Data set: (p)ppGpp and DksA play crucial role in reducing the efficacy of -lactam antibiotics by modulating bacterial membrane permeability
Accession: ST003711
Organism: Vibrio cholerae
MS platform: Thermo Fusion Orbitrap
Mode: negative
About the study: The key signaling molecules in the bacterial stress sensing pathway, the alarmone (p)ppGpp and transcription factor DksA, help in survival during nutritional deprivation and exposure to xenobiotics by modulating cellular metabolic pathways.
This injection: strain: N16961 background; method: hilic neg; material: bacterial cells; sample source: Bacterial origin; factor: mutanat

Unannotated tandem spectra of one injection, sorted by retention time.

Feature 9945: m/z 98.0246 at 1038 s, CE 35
56.9110 (100), 63.2949 (99), 72.0234 (95)

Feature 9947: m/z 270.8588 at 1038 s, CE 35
59.0135 (100), 73.2356 (81), 86.8087 (66), 92.5398 (68), 110.3233 (67), 128.4121 (67), 134.0096 (67), 205.3515 (69)

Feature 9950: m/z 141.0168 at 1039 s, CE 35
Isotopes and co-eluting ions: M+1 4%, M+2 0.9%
59.0135 (100)

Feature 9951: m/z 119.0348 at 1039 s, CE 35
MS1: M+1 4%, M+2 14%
59.0135 (100)

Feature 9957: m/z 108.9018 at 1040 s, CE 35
68.3464 (89), 69.3400 (82), 76.7732 (80), 95.9885 (100)

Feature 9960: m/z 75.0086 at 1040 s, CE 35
60.2706 (72), 75.0083 (100)

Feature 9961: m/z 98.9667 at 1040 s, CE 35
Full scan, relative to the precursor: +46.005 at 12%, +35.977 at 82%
60.9926 (100), 72.0700 (27), 82.0688 (29)

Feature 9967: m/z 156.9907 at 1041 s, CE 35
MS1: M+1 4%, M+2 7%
59.0135 (100)

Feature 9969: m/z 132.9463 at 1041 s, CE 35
56.7475 (15), 59.0135 (100), 71.0135 (20), 71.1847 (15), 80.4594 (15), 88.3490 (15), 91.2209 (14), 102.0523 (16), 113.8155 (18), 123.7238 (15)

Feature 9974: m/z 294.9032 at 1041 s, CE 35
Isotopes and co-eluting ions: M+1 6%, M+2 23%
51.0174 (12), 59.0135 (100), 68.9152 (10), 128.8617 (11), 262.2619 (12), 280.7570 (11)

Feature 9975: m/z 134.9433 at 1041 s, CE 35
59.0134 (100), 61.9781 (42), 90.8875 (42)

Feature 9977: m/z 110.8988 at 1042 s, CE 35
56.0313 (85), 58.0085 (100), 64.0400 (90), 95.9493 (84)

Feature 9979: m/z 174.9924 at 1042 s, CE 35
55.0996 (14), 59.0135 (100), 66.7353 (15), 67.2285 (15), 97.4089 (16), 104.1775 (15), 104.6494 (17), 104.6721 (18), 148.2943 (14), 156.0291 (17)

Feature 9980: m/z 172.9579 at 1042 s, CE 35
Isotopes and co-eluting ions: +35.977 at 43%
84.8646 (39), 91.0868 (36), 106.0215 (37), 130.1550 (48), 154.9470 (100)

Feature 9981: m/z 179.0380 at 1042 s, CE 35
56.8614 (5), 59.0135 (100), 70.9869 (4), 73.6372 (5), 88.7199 (6), 108.2060 (6)

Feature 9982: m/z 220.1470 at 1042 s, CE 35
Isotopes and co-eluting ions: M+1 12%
59.0134 (37), 96.0121 (25), 124.8542 (25), 144.9718 (20), 149.9974 (40), 205.1228 (37), 220.1469 (100)

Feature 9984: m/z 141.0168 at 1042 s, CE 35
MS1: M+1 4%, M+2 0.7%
59.0135 (100)

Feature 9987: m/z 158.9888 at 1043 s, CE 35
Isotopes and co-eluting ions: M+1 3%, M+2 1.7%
59.0135 (100), 61.0176 (5)

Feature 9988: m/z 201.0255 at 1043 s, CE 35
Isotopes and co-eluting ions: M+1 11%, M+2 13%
55.0271 (6), 59.0135 (100), 71.9287 (5), 76.1010 (7), 95.9109 (6), 146.9744 (6), 153.8878 (6)

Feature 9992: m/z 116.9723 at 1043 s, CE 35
59.0133 (100), 73.0289 (61), 95.8856 (31), 106.0383 (33)

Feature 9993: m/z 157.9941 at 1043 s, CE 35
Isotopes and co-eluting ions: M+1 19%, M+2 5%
59.0135 (100), 60.0169 (31), 75.0350 (2), 84.0761 (3)

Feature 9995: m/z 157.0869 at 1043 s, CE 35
59.0135 (100)

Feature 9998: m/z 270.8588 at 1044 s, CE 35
52.9982 (43), 55.6454 (43), 57.6000 (43), 59.0134 (47), 62.0262 (60), 135.5800 (42), 173.5419 (100), 233.5332 (52), 254.5206 (50)

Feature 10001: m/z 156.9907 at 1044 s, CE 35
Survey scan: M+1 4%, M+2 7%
59.0135 (100)

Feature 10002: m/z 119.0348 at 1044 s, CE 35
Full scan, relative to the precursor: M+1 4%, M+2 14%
59.0135 (100)

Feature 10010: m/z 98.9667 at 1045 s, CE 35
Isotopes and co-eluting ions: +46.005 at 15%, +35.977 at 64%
51.6351 (25), 59.0134 (49), 60.9927 (100), 73.2652 (31), 78.3041 (24), 96.8643 (23)

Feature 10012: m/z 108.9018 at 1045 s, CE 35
54.2773 (100), 105.2407 (94)

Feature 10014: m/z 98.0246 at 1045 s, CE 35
50.5982 (100), 51.8628 (77), 52.4799 (74), 53.3962 (75), 61.9723 (75), 63.3108 (80), 63.4870 (82), 66.1897 (77), 80.7517 (87)

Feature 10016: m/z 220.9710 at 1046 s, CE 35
59.0134 (100), 99.0938 (35), 166.9829 (79), 182.0095 (37), 183.1385 (39)

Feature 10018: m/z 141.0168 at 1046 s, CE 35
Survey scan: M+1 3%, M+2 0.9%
59.0135 (100)
